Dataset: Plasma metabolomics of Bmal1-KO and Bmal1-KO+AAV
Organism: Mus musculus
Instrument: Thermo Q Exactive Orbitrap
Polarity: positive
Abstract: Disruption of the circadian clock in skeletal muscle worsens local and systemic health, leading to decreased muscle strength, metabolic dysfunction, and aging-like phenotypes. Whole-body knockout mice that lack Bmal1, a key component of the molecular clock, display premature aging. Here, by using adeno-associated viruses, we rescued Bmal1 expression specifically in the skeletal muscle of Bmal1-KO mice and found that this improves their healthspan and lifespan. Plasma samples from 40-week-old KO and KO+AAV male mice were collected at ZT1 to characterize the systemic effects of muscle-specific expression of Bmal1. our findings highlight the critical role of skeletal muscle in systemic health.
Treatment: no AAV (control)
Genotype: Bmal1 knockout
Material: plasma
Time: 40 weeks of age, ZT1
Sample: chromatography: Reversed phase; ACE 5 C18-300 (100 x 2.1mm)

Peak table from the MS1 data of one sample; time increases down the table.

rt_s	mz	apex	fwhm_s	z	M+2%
82	169.010	2.2e5	9	-	-
82	275.007	2.2e5	9	-	-
83	103.521	5.5e5	14	-	-
83	115.029	3.4e5	12	-	-
83	212.102	3.2e5	2	1	-
83	140.082	2.4e5	2	-	-
83	101.024	1.9e5	8	-	-
83	170.012	1.6e5	19	-	-
83	188.022	1.5e5	15	-	-
83	151.018	1.5e5	11	-	-
83	190.992	1.3e5	9	-	-
83	152.002	1.2e5	14	-	-
83	259.029	8.9e4	6	-	-
84	95.016	3.9e5	3	-	-
84	116.998	1.3e5	3	-	-
84	132.102	4.3e5	2	-	-
84	230.982	1.1e5	10	-	-
84	207.966	1.0e5	10	-	-
84	188.128	2.0e5	4	-	-
84	227.079	1.2e5	3	-	-
85	211.105	2.6e5	3	-	-
85	126.091	1.2e5	3	-	-
85	244.111	3.0e5	3	1	-
85	179.013	1.9e5	15	-	-
85	177.039	1.2e5	3	-	-
86	227.042	1.4e5	3	-	-
86	172.060	2.8e5	3	1	-
87	130.050	3.2e5	4	-	-
87	280.048	1.1e5	5	1	-
87	174.112	9.5e4	5	-	-
87	161.044	8.5e4	54	-	-
88	219.133	3.0e5	3	1	-
88	127.050	2.2e5	3	-	-
88	133.561	1.5e5	4	-	-
88	144.048	1.5e5	5	-	-
88	148.060	1.2e5	3	-	-
88	122.071	5.0e5	5	1	-
88	88.024	3.8e5	9	-	-
88	188.102	1.1e5	4	-	-
88	151.035	8.6e4	8	-	-
89	90.526	4.0e5	7	-	-
90	231.097	4.1e5	3	1	-
90	173.055	1.8e5	3	-	-
90	139.039	1.2e5	68	-	-
90	123.080	1.0e5	65	-	-
90	215.164	9.3e4	17	-	-
90	151.111	1.8e5	30	-	-
91	195.037	2.1e5	2	-	-
91	322.105	1.2e5	3	-	-
91	145.954	8.8e4	9	-	-
91	74.061	8.7e4	5	-	-
91	171.174	8.5e4	3	-	-
91	157.122	1.6e5	63	-	-
91	183.080	1.1e5	47	-	-
91	234.010	9.7e4	3	-	-
91	171.149	8.8e4	10	-	-
91	74.024	3.6e5	3	-	-
91	70.013	2.0e5	5	-	-
91	253.179	1.3e5	46	-	-
91	223.063	1.3e5	69	-	-
91	88.034	1.1e5	2	-	-
91	252.077	1.0e5	5	-	-
91	220.181	9.5e4	66	-	-
91	103.058	9.5e4	2	-	-
91	495.059	8.9e4	4	-	-
91	173.153	8.8e4	57	-	-
91	73.011	8.6e4	2	-	-
91	353.027	8.6e4	1	-	-
91	105.000	8.6e4	2	-	-
91	135.044	3.0e5	4	-	-
91	143.959	2.7e5	52	-	-
91	186.980	1.4e5	54	-	-
91	159.065	1.3e5	36	-	-
92	79.018	5.6e5	9	-	-
92	285.048	4.6e5	3	-	-
92	87.027	3.9e5	3	-	-
92	166.053	3.5e5	3	-	-
92	105.037	2.2e5	3	-	-
92	145.122	1.9e5	67	-	-
92	183.101	1.2e5	68	-	-
92	90.037	1.2e5	3	-	-
92	337.056	9.5e4	2	-	-
92	155.142	9.2e4	2	-	-
92	135.116	9.0e4	68	-	-
92	194.022	4.4e5	3	-	-
92	302.120	2.4e5	4	-	-
92	134.031	2.0e5	3	-	-
92	188.013	1.8e5	3	-	-
92	105.053	1.4e5	3	-	-
92	167.106	1.2e5	32	-	-
92	75.027	9.9e4	2	-	-
92	115.021	9.0e4	3	-	-
92	247.092	7.0e5	4	-	-
92	141.091	1.6e5	53	-	-
92	154.059	1.5e5	4	-	-
92	125.060	1.3e5	69	-	-
92	188.035	1.1e5	2	-	-
92	174.052	2.5e5	4	-	-
92	144.957	2.1e5	61	-	-
93	199.068	4.9e5	3	-	-
93	215.042	8.7e4	2	-	-
93	291.104	2.2e5	3	-	-
93	231.083	1.8e5	3	-	-
93	172.096	1.6e5	4	-	-
93	154.966	9.5e4	52	-	-
93	165.091	9.1e4	66	-	-
93	110.009	3.0e5	49	-	-
93	88.023	2.9e5	1	-	-
93	445.119	8.7e4	48	-	-
94	137.060	9.8e4	66	-	-
94	132.113	8.8e4	3	-	-
94	203.102	2.8e5	5	-	-
94	143.031	2.5e5	3	-	-
94	139.963	1.0e5	55	-	-
94	145.954	9.5e4	45	-	-
95	158.002	3.0e5	53	-	-
95	157.083	1.8e5	45	-	-
95	184.985	3.4e5	54	-	-
95	283.032	2.3e5	4	1	-
95	176.055	2.1e5	3	-	-
95	134.081	1.4e5	4	-	-
95	123.048	1.2e5	3	-	-
95	88.076	1.0e5	27	-	-
95	198.037	8.5e4	3	-	-
95	168.099	8.9e4	4	-	-
96	155.045	3.3e5	3	1	-
96	171.534	2.6e5	3	-	-
96	179.045	2.4e5	3	-	-
96	136.062	1.3e5	3	-	-
96	187.031	1.2e5	3	-	-
96	256.081	9.4e4	3	-	-
96	160.026	9.1e4	3	-	-
97	239.088	8.7e4	45	-	-
98	129.052	3.9e5	4	-	-
98	212.102	1.6e5	3	-	-
99	173.092	2.0e5	4	-	-
99	150.077	8.7e4	2	-	-
100	186.112	3.6e5	4	1	-
100	128.071	1.3e5	4	-	-
100	172.977	1.1e5	52	-	-
100	208.063	1.8e5	4	-	-
100	171.026	2.7e5	3	-	-
101	131.034	4.9e5	4	1	-
101	142.086	2.4e5	5	1	-
101	164.068	9.1e4	5	-	-
101	159.008	4.1e5	3	-	-
101	137.026	3.2e5	3	-	-
101	100.040	1.8e5	4	-	-
101	119.016	1.7e5	3	-	-
101	154.097	4.0e5	3	1	-
102	113.024	4.5e5	5	1	-
102	205.050	1.3e5	3	-	-
102	157.047	2.5e5	4	-	-
102	162.076	1.0e5	5	-	-
103	182.985	4.7e5	55	-	-
103	128.951	3.7e5	55	-	-
103	151.035	1.2e5	43	-	-
104	130.008	2.9e5	53	-	-
104	263.171	2.3e5	3	1	-
104	141.066	4.7e5	3	1	-
104	139.050	4.0e5	3	1	-
104	162.967	1.8e5	61	-	-
105	266.074	5.7e5	4	1	-
105	217.129	1.9e5	3	-	-
105	186.076	9.6e4	4	-	-
105	509.159	3.8e5	3	1	5
105	487.177	3.2e5	2	1	-
105	138.055	1.9e5	4	-	-
105	282.048	1.2e5	5	-	-
105	383.152	4.5e5	4	-	-
105	197.053	1.1e5	4	-	-
106	226.068	1.5e5	5	-	-
106	198.087	1.6e5	3	-	-
106	348.069	5.4e5	4	1	-
107	131.034	3.8e5	4	1	-
107	153.015	9.6e4	4	-	-
108	167.092	1.3e5	3	-	-
110	155.031	1.5e5	3	-	-
112	130.016	1.0e5	44	-	-
112	128.070	8.7e4	5	-	-
113	156.042	4.0e5	10	-	-
113	146.117	7.9e5	4	1	-
113	172.096	9.9e4	3	-	-
114	148.018	1.2e5	44	-	-
114	223.988	9.1e4	45	-	-
114	162.076	4.7e5	4	-	-
114	184.058	1.9e5	3	-	-
114	172.040	7.9e5	4	1	5
114	128.019	6.6e5	49	-	-
114	148.977	5.3e5	43	-	-
114	158.117	2.6e5	6	1	-
114	161.969	2.6e5	53	-	-
114	120.065	1.7e5	4	-	-
114	257.146	1.3e5	10	-	-
114	163.965	1.0e5	44	-	-
114	195.115	8.9e4	4	-	-
115	88.024	8.7e5	43	-	-
115	90.526	7.3e5	47	-	-
115	120.024	2.7e5	53	-	-
115	83.022	2.1e5	24	-	-
115	84.960	1.8e5	46	-	-
115	86.060	1.1e5	5	-	-
117	148.096	3.5e5	3	-	-
118	153.035	1.0e5	4	-	-
118	153.546	2.0e5	3	-	-
118	229.974	1.2e5	3	-	-
118	246.976	9.5e4	3	-	-
118	439.177	4.1e5	3	1	-
118	145.049	4.6e5	4	1	-
118	247.057	2.0e5	4	-	-
118	109.029	1.2e5	4	-	-
118	190.082	9.7e4	3	-	-
119	226.128	6.2e5	3	1	-
119	84.045	4.5e5	4	1	-
119	127.039	3.7e5	5	1	-
119	259.092	3.1e5	3	1	-
119	338.143	1.7e5	3	1	-
119	360.125	1.6e5	2	1	-
119	180.086	1.4e5	4	-	-
119	125.986	4.9e5	48	-	-
119	377.129	2.4e5	3	1	-
119	298.077	2.2e5	3	-	-
119	163.060	1.7e5	4	-	-
119	155.045	1.4e5	3	-	-
119	209.101	1.3e5	3	-	-
119	110.060	1.1e5	3	-	-
119	254.159	8.6e4	3	-	-
119	270.998	1.7e5	4	-	-
119	122.060	1.3e5	3	-	-
119	252.987	1.5e5	4	-	-
119	267.951	1.7e5	4	-	-
119	359.045	9.1e4	3	-	-
120	191.017	7.0e5	3	1	-
120	390.982	1.1e5	3	-	-
120	170.032	5.5e5	3	-	-
120	142.024	5.2e5	4	-	-
120	315.079	2.2e5	5	1	-
120	268.959	1.2e5	4	-	-
120	207.012	9.8e4	3	-	-
120	337.063	7.6e5	3	1	-
120	389.973	8.8e4	3	-	-
120	375.010	8.7e4	3	-	-
120	139.075	1.3e5	5	-	-
121	290.134	1.4e5	4	1	-
121	261.094	1.3e5	3	-	-
121	122.019	8.9e4	44	-	-
122	156.966	9.8e4	48	-	-
122	200.972	1.6e5	55	-	-
122	139.982	2.3e5	45	-	-
123	105.003	1.2e5	42	-	-
123	97.008	1.2e5	43	-	-
123	100.076	8.6e4	5	-	-
124	215.016	7.7e5	4	1	-
124	139.002	1.9e5	4	-	-
124	145.512	1.0e5	4	-	-
124	129.018	8.4e5	4	1	-
124	147.029	3.8e5	4	1	-
124	175.023	2.5e5	4	1	9
124	210.060	2.2e5	4	-	-
124	157.013	1.9e5	4	-	-
124	193.034	9.6e4	4	-	-
124	154.047	5.0e5	5	1	-
124	114.055	3.9e5	4	1	-
124	132.065	3.3e5	6	1	-
125	125.002	1.2e5	44	-	-
126	147.076	9.5e4	3	-	-
126	153.021	1.7e5	3	-	-
126	170.048	1.1e5	3	-	-
126	175.003	7.5e5	3	1	4
126	135.011	4.1e5	3	-	-
126	175.107	1.2e5	3	-	-
126	190.118	1.1e5	3	-	-
127	150.058	8.9e4	9	-	-
129	99.531	5.5e5	43	-	-
129	257.146	1.1e5	7	-	-
130	308.103	1.5e5	4	1	-
130	231.097	3.6e5	5	1	-
130	247.139	1.4e5	3	-	-
131	128.070	5.4e5	3	1	-
131	109.521	2.2e5	4	-	-
131	109.076	1.1e5	3	-	-
131	103.039	6.2e5	5	1	-
131	147.002	1.6e5	4	-	-
131	219.966	8.7e4	4	-	-
131	197.984	2.2e5	4	1	27
131	214.987	8.6e4	4	-	-
132	102.970	1.2e5	45	-	-
133	176.971	3.9e5	43	-	-
133	166.086	1.6e5	3	1	-
133	171.992	1.2e5	49	-	-
133	216.050	9.9e4	6	-	-
133	286.139	2.0e5	4	1	-
134	143.996	2.2e5	43	-	-
134	83.022	1.7e5	19	-	-
135	167.074	8.9e4	3	-	-
136	131.081	1.6e5	4	-	-
136	130.086	9.9e4	4	-	-
136	189.055	1.1e5	4	-	-
136	189.006	2.3e5	6	-	-
136	192.068	1.6e5	3	-	-
137	204.979	7.5e5	5	-	-
137	221.981	3.9e5	6	1	-
137	191.040	2.2e5	5	-	-
137	193.028	2.6e5	5	-	-
137	165.033	1.0e5	5	-	-
137	207.017	9.5e4	5	-	-
137	365.142	1.9e5	3	1	-
137	248.063	1.9e5	4	1	-
137	143.001	1.3e5	5	-	-
137	122.036	1.2e5	5	-	-
137	144.541	1.1e5	3	-	-
137	264.037	8.9e4	4	-	-
138	226.082	5.0e5	3	1	-
138	351.095	6.3e5	3	1	-
138	133.535	2.3e5	3	-	-
138	167.046	1.9e5	3	2	-
138	357.065	1.3e5	3	-	-
138	164.992	9.3e4	4	-	-
138	263.020	7.2e5	3	1	18
138	366.059	5.9e5	3	-	-
138	124.028	5.1e5	4	-	-
138	335.117	4.5e5	3	1	-
138	247.048	3.5e5	4	-	-
138	275.047	3.4e5	4	1	-
138	337.105	3.3e5	3	1	-
138	367.067	3.2e5	3	1	54
138	110.528	2.6e5	4	-	-
138	99.021	2.2e5	3	-	-
138	218.995	2.1e5	3	-	-
138	249.081	1.7e5	3	-	-
138	293.053	1.6e5	4	-	-
138	253.065	1.6e5	3	-	-
138	125.045	1.6e5	3	-	-
138	265.059	1.6e5	3	-	-
138	142.038	1.6e5	3	-	-
138	277.076	1.6e5	4	1	-
138	161.012	9.7e4	4	-	-
138	260.017	8.7e4	4	-	-
139	122.081	9.6e4	4	-	-
139	243.083	2.9e5	4	1	-
139	217.987	2.4e5	4	-	-
139	244.997	2.2e5	5	1	-
139	257.146	1.8e5	11	-	-
139	206.979	1.5e5	5	-	-
139	186.112	9.6e4	3	-	-
139	173.029	2.7e5	6	1	-
139	314.122	3.4e5	3	1	-
139	221.023	1.1e5	5	-	-
139	182.030	9.7e4	2	-	-
139	188.035	9.4e4	2	-	-
140	203.971	3.7e5	6	-	-
140	113.031	1.2e5	6	-	-
140	134.027	1.0e5	3	-	-
140	302.094	8.7e4	1	-	-
141	176.065	5.6e5	4	-	-
141	329.142	9.9e4	3	-	-
141	85.065	9.7e4	66	-	-
141	263.196	1.6e5	3	-	-
141	87.081	1.0e5	1	-	-
141	216.054	9.0e4	4	-	-
142	477.169	6.2e5	4	1	-
142	266.053	4.9e5	5	-	-
142	228.097	4.3e5	4	-	-
142	285.178	1.7e5	3	-	-
142	83.061	2.3e5	7	-	-
142	432.236	1.1e5	3	-	-
142	170.058	1.1e5	3	-	-
142	83.086	1.0e5	17	-	-
142	75.032	9.9e4	2	-	-
142	368.160	1.1e5	5	-	-
142	87.094	2.3e5	4	-	-
143	90.526	7.6e5	24	-	-
143	70.013	3.2e5	1	-	-
143	91.055	3.1e5	54	-	-
143	130.050	2.1e5	4	-	-
143	81.521	9.4e4	2	-	-
143	267.056	8.9e4	1	-	-
143	367.157	6.6e5	5	-	-
143	218.112	1.9e5	3	-	-
143	251.083	1.5e5	5	-	-
143	129.020	9.7e4	4	-	-
143	113.054	9.0e4	3	-	-
143	160.097	8.8e4	3	-	-
143	190.070	4.0e5	4	-	-
143	212.052	1.8e5	4	-	-
143	240.095	1.2e5	5	-	-
143	172.060	1.1e5	3	-	-
143	201.086	1.1e5	3	-	-
144	279.158	9.1e4	15	-	-
144	176.037	8.8e4	3	-	-
144	116.071	5.0e5	5	1	-
144	190.118	2.0e5	4	-	-
145	114.055	1.7e5	4	-	-
145	138.052	1.0e5	3	-	-
145	132.066	7.5e5	3	-	-
145	176.029	1.1e5	3	-	-
145	169.033	8.8e4	4	-	-
146	90.055	3.6e5	5	-	-
146	224.110	1.1e5	4	-	-
146	166.017	1.0e5	4	-	-
